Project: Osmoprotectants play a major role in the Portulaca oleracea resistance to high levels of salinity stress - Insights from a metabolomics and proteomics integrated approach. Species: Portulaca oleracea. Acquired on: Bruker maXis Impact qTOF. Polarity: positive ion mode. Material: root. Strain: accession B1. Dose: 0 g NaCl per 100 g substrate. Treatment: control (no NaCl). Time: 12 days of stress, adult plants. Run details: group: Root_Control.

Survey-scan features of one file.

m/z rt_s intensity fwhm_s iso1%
350.982 829 3.9e3 2 -
489.804 829 3.8e3 3 -
548.402 829 3.6e3 315 -
531.851 829 3.3e3 4 -
336.966 829 3.3e3 2 -
453.784 829 3.0e3 3 -
513.841 829 2.7e3 3 -
499.826 829 1.6e3 2 -
470.809 829 1.6e3 2 -
485.845 829 1.5e3 2 -
469.800 829 1.4e3 3 -
485.812 829 1.4e3 3 -
471.864 829 1.4e3 3 -
487.810 829 1.4e3 2 -
364.997 829 1.4e3 2 -
527.929 830 2.0e3 2 -
297.878 830 1.7e3 4 -
336.929 830 1.5e3 4 -
654.617 835 1.6e3 16 -
812.654 842 1.5e3 13 -
498.523 845 1.5e3 15 -
843.725 846 1.8e3 14 -
842.722 851 3.0e3 13 -
435.274 852 3.2e3 495 -
863.650 852 2.2e3 13 62
393.296 852 1.5e3 32 -
726.696 857 2.3e3 14 56
731.650 859 2.4e3 13 -
747.625 860 2.7e3 12 53
868.737 864 4.4e3 21 -
870.743 864 1.5e3 21 46
889.667 865 3.6e3 19 59
869.741 866 3.1e3 19 -
873.693 866 1.8e3 21 69
664.463 868 1.3e3 32 -
329.005 872 1.4e3 18 -
915.681 876 4.0e3 13 57
899.709 876 2.0e3 12 78
894.753 877 6.1e3 12 60
491.837 878 1.3e3 41 -
461.362 879 1.4e3 44 -
345.132 889 1.8e3 12 -
398.386 890 1.6e3 37 -
716.581 897 3.1e3 35 -
397.383 898 4.5e3 34 -
694.649 898 3.6e3 34 -
300.895 900 1.5e3 35 -
700.607 902 1.8e3 31 -
717.582 902 1.6e3 32 -
715.578 904 4.7e3 36 -
699.604 904 2.7e3 34 -
695.652 905 2.0e3 28 -
844.737 907 4.2e3 15 62
865.667 907 2.7e3 13 70
849.694 908 1.5e3 17 -
410.386 916 1.4e3 8 -
703.578 917 3.1e3 13 63
409.382 918 3.5e3 14 -
687.604 918 2.2e3 13 61
876.712 920 2.9e3 13 -
794.721 921 1.5e3 33 -
304.896 921 1.5e3 58 -
875.708 922 5.4e3 13 -
870.752 923 1.4e4 13 67
891.681 924 8.1e3 14 68
901.724 927 1.8e3 16 -
896.768 928 6.3e3 12 61
917.698 928 3.0e3 11 72
682.649 928 1.6e3 13 -
858.752 936 1.4e3 18 78
777.660 937 1.5e3 12 -
756.733 937 1.3e3 6 -
775.656 938 5.0e3 12 62
754.726 939 6.0e3 11 57
759.682 939 3.9e3 13 70
397.383 943 1.5e3 6 -
820.737 945 2.2e3 29 72
841.666 945 1.5e3 29 -
436.278 953 1.6e3 15 -
323.149 954 4.2e3 648 -
547.399 956 8.7e3 848 -
393.296 958 1.5e3 19 -
867.682 959 4.0e3 19 -
851.708 961 2.6e3 12 53
868.685 961 2.4e3 19 -
305.138 961 7.6e3 886 -
846.753 961 5.9e3 20 75
848.760 965 1.8e3 20 -
771.603 965 1.3e3 9 63
787.578 966 2.2e3 10 69
808.737 966 2.1e3 27 -
369.351 966 1.4e3 36 -
766.648 966 3.5e3 12 71
874.775 967 4.9e3 10 25
881.719 967 2.3e3 10 -
339.344 968 1.5e3 21 -
893.698 969 1.1e4 12 60
877.724 969 5.3e3 13 69
880.717 969 3.2e3 11 -
872.769 969 2.0e4 11 64
457.257 970 2.4e3 31 -
835.756 974 1.5e3 16 -
834.752 977 2.7e3 18 -
855.683 977 1.5e3 26 64
899.787 978 2.6e3 27 -
903.739 986 1.4e3 25 -
920.716 986 1.6e3 26 -
796.737 988 2.1e3 34 -
898.784 988 3.8e3 26 -
919.713 990 2.4e3 24 -
843.683 994 2.3e3 12 -
860.768 994 1.5e3 22 -
731.609 994 2.0e3 10 55
822.753 995 3.4e3 21 60
409.382 996 1.8e3 10 -
306.141 998 2.1e3 48 -
782.758 1003 3.4e3 10 51
803.687 1003 2.8e3 12 75
788.715 1003 1.7e3 10 -
787.713 1004 2.1e3 10 -
870.701 1006 4.5e3 13 54
853.724 1007 5.0e3 11 -
848.769 1008 1.4e4 12 60
869.698 1008 7.9e3 12 -
854.728 1009 3.2e3 12 38
372.319 1009 1.5e3 61 -
872.705 1011 1.4e3 10 -
879.740 1014 2.9e3 13 -
810.753 1014 2.1e3 28 58
897.717 1014 1.8e3 11 -
874.784 1015 1.1e4 13 62
895.714 1016 5.8e3 12 68
880.743 1016 2.9e3 10 33
876.792 1017 2.3e3 13 -
758.883 1019 1.4e3 29 -
836.769 1025 2.1e3 23 -
900.800 1027 4.6e3 17 -
921.729 1027 2.6e3 17 -
902.806 1029 1.7e3 15 -
901.803 1032 3.2e3 18 -
837.772 1032 1.4e3 22 -
905.756 1033 1.9e3 16 -
922.731 1033 1.8e3 20 -
862.783 1037 1.8e3 23 -
824.768 1052 2.7e3 22 62
845.698 1052 1.9e3 26 -
855.740 1059 2.3e3 13 -
851.787 1060 4.3e3 14 -
871.713 1061 4.1e3 14 75
856.743 1061 1.5e3 14 -
850.784 1062 8.0e3 13 -
873.718 1062 1.6e3 12 -
852.791 1063 1.8e3 15 -
371.316 1064 4.8e3 297 -
899.733 1065 1.9e3 19 47
881.755 1066 3.4e3 18 -
876.799 1066 1.1e4 16 64
897.728 1066 6.0e3 17 -
300.894 1067 1.4e3 4 -
882.758 1067 2.1e3 22 46
898.732 1068 4.2e3 17 -
923.009 1070 1.4e3 98 -
345.132 1070 1.8e3 3 -
923.745 1072 2.6e3 20 -
907.770 1073 1.4e3 23 -
903.819 1074 2.5e3 21 -
924.747 1075 2.0e3 13 -
902.814 1076 3.8e3 19 -
393.296 1081 1.6e3 33 -
838.783 1087 1.5e3 31 -
381.297 1089 1.4e3 27 -
864.800 1092 1.4e3 17 -
471.795 1104 3.3e3 2 -
489.806 1104 2.3e3 2 -
531.852 1104 1.8e3 2 -
513.841 1104 1.7e3 4 -
453.784 1104 1.5e3 11 -
306.852 1119 1.9e3 33 -
300.895 1123 1.8e3 28 -
362.865 1139 1.6e3 21 -
523.863 1143 1.3e3 36 -
489.805 1156 1.6e3 3 -
453.784 1194 2.6e3 4 -
471.794 1194 5.1e3 3 16
489.805 1194 3.5e3 3 -
531.850 1194 1.6e3 5 -
485.811 1194 1.4e3 3 -
